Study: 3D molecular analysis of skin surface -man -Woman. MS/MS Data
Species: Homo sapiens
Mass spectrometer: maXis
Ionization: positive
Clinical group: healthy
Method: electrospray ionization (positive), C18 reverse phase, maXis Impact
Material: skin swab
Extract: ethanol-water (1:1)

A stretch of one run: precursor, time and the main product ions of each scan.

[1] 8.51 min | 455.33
105.07   17
184.89   12
203.91   20
211.63   16
233.71   18
243.15   19
261.01   19
320.85   12
329.24   14
388.28   20
394.18   14
413.28   22
413.79   31
453.19   18
453.29   16
455.19   18
455.34   100
455.47   18

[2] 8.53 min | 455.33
194.87   5
196.15   10
200.36   9
265.21   7
267.09   7
306.89   8
320.87   6
353.81   6
402.01   9
429.71   7
444.80   7
453.30   10
453.34   6
455.19   7
455.33   100
455.42   7
455.50   6
455.65   8

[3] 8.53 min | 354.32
75.29   21
81.78   23
85.93   18
135.86   18
137.31   19
138.43   24
149.09   24
150.03   20
185.67   20
207.17   20
216.21   17
218.91   18
273.21   24
295.29   25
313.29   39
331.30   48
354.25   18
354.32   100

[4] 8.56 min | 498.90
124.91   20
127.02   19
203.76   34
222.15   35
226.95   100
227.95   23
253.10   20
269.32   23
294.93   32
308.29   28
320.85   24
362.94   30
384.53   18
431.91   34
433.24   26
477.14   27
496.29   25
497.32   31

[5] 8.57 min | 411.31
118.17   17
152.56   19
162.69   10
237.13   19
261.14   21
273.11   10
296.46   19
339.20   15
367.57   11
402.59   12
409.57   16
411.31   100

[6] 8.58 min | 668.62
79.46   26
119.83   18
122.72   19
133.18   18
234.53   19
244.55   20
283.26   90
311.29   34
312.29   35
465.21   18
484.48   20
636.45   23
642.41   18
665.44   19
666.43   24
666.48   19
668.55   38
668.62   100

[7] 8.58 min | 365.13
88.51   7
158.96   6
187.21   5
190.50   6
201.16   7
206.70   7
210.46   6
215.12   6
226.30   7
226.95   9
250.97   6
294.34   7
295.88   4
299.20   5
305.74   5
336.54   5
365.13   100
365.20   15

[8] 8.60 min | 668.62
102.09   21
158.97   20
220.40   21
283.26   50
284.26   36
311.29   43
312.28   35
329.23   25
443.33   22
459.95   22
465.05   22
544.02   29
601.48   23
664.94   22
665.48   26
666.67   22
668.56   28
668.62   100

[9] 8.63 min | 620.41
263.13   23
278.14   22
281.15   22
304.58   32
337.12   40
358.36   23
365.13   24
418.95   24
467.24   27
487.33   23
518.86   29
548.02   35
603.18   30
617.43   39
617.92   26
617.97   23
620.42   100
620.51   28

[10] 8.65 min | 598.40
146.44   18
163.29   11
226.96   16
248.99   10
328.28   10
329.24   15
341.34   21
362.94   13
411.49   19
430.90   20
459.14   25
462.88   17
475.32   12
566.88   12
595.91   17
596.42   23
598.40   100
598.54   11

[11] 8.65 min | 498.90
76.19   48
152.21   30
158.97   65
163.03   38
226.95   100
227.95   46
257.25   38
295.15   48
296.86   36
331.10   38
362.93   96
364.16   46
388.32   47
430.91   73
432.93   36
447.98   31
497.37   50
498.91   34

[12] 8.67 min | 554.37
201.73   11
226.95   11
263.13   10
278.94   16
420.87   13
444.80   14
492.76   13
511.28   14
535.56   11
540.51   14
543.38   14
543.70   9
551.39   9
551.65   10
551.89   21
552.38   24
554.17   10
554.37   100

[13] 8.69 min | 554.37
98.61   22
140.95   19
169.17   30
184.89   18
313.50   21
352.90   16
390.15   23
393.16   25
487.42   31
505.81   28
524.34   17
537.42   18
543.39   27
551.60   19
551.66   27
551.87   77
552.40   29
554.37   100

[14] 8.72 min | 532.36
133.09   12
210.62   13
239.34   10
289.19   10
337.10   9
402.80   10
430.91   10
431.28   12
481.27   8
482.28   8
495.11   10
496.33   11
522.94   9
528.73   9
529.36   23
530.19   12
530.38   15
532.36   100

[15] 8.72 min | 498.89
110.52   32
158.95   38
221.14   32
226.95   100
227.59   31
294.94   51
298.17   44
310.89   33
362.93   98
365.15   40
430.92   42
431.91   29
435.30   33
451.23   38
455.20   33
496.30   34
498.87   30
498.94   50

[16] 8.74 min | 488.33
96.11   10
188.63   14
218.10   11
226.95   15
314.51   10
333.85   10
347.29   10
349.26   7
420.87   8
422.89   9
477.35   15
478.32   12
483.16   7
485.32   12
485.37   12
486.34   27
488.27   11
488.33   100

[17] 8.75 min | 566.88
87.30   19
157.06   17
158.96   29
226.95   42
233.17   17
265.83   15
294.94   15
334.39   14
337.11   14
430.91   100
431.92   33
499.89   14
529.34   13
531.83   18
546.63   15
563.47   14
564.42   19
567.03   21

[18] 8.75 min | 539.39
150.61   31
157.13   19
161.05   6
336.93   29
361.16   36
411.32   34
498.37   21
520.69   68
539.40   100

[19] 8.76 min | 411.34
135.12   10
150.78   8
225.10   5
238.43   8
311.67   9
326.66   10
338.97   11
342.86   7
345.15   7
370.82   10
393.62   11
400.73   7
406.89   8
407.10   7
409.26   9
409.29   7
411.24   8
411.35   100

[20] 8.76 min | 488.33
136.90   18
216.92   15
217.94   19
233.12   15
273.09   12
318.78   24
353.92   13
420.89   19
441.12   14
441.55   20
442.13   16
461.63   13
477.33   20
478.34   29
480.17   20
485.35   20
486.75   23
488.33   100

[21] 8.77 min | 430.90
90.98   20
158.97   19
210.61   19
210.90   18
226.95   100
227.95   18
294.94   20
295.98   17
311.29   25
362.92   36
365.01   20
365.13   18
365.15   20
388.85   19
429.39   22
430.90   21
430.94   20
431.22   19

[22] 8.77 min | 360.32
81.70   25
101.20   12
105.04   19
149.00   12
155.39   3
158.96   19
158.98   22
226.95   65
232.07   9
262.43   25
293.98   28
326.24   16
331.92   28
332.17   10
356.78   7
358.19   21
360.32   100

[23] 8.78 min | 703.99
224.47   19
226.95   52
360.32   22
362.93   21
365.14   100
366.15   49
367.27   23
430.88   23
446.42   22
566.88   50
603.43   20
690.45   23
701.01   19
701.40   22
701.53   28
701.66   23
702.42   21
704.00   68

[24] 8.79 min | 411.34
88.20   6
121.91   5
129.50   5
142.73   6
165.23   5
179.86   6
192.39   6
269.83   7
274.27   5
309.88   5
319.33   5
343.98   5
370.13   6
385.81   5
391.65   6
409.15   6
409.31   5
411.34   100

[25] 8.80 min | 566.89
158.96   24
217.36   27
219.78   21
226.95   73
227.19   27
295.93   21
298.95   21
312.37   28
314.28   22
317.28   27
362.92   93
363.94   29
430.28   27
430.92   100
471.35   34
497.36   24
498.37   25
546.94   29

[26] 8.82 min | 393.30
108.50   28
149.02   67
149.58   17
168.03   15
169.20   24
199.73   18
237.15   25
241.85   16
277.08   16
279.16   16
280.96   20
310.17   20
356.82   15
370.81   21
391.16   18
393.15   15
393.19   24
393.30   100

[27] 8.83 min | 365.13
158.97   9
159.97   8
179.81   10
185.89   8
225.24   10
226.95   31
230.88   9
252.87   8
285.19   10
293.80   9
293.97   10
294.94   10
320.09   10
320.87   10
345.13   9
355.07   10
364.85   14
365.13   100

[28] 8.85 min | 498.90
97.27   31
106.81   30
120.39   45
143.99   35
158.96   97
159.97   29
226.95   100
227.96   37
228.95   33
255.23   38
268.89   37
288.14   33
294.93   60
337.10   42
362.93   30
399.02   31
430.91   81
496.31   35

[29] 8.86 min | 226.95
91.98   21
92.78   14
115.96   12
116.95   17
132.97   15
143.96   12
158.96   100
184.88   14
184.99   14
185.10   18
186.99   13
195.14   14
200.97   15
208.06   8
225.10   12
225.17   17
226.95   20

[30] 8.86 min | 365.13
109.48   6
157.44   8
158.96   6
163.79   8
195.22   6
219.85   5
220.52   7
225.44   7
226.95   26
238.17   7
244.27   8
271.42   7
284.33   6
299.18   6
363.25   8
363.32   6
364.77   7
365.13   100
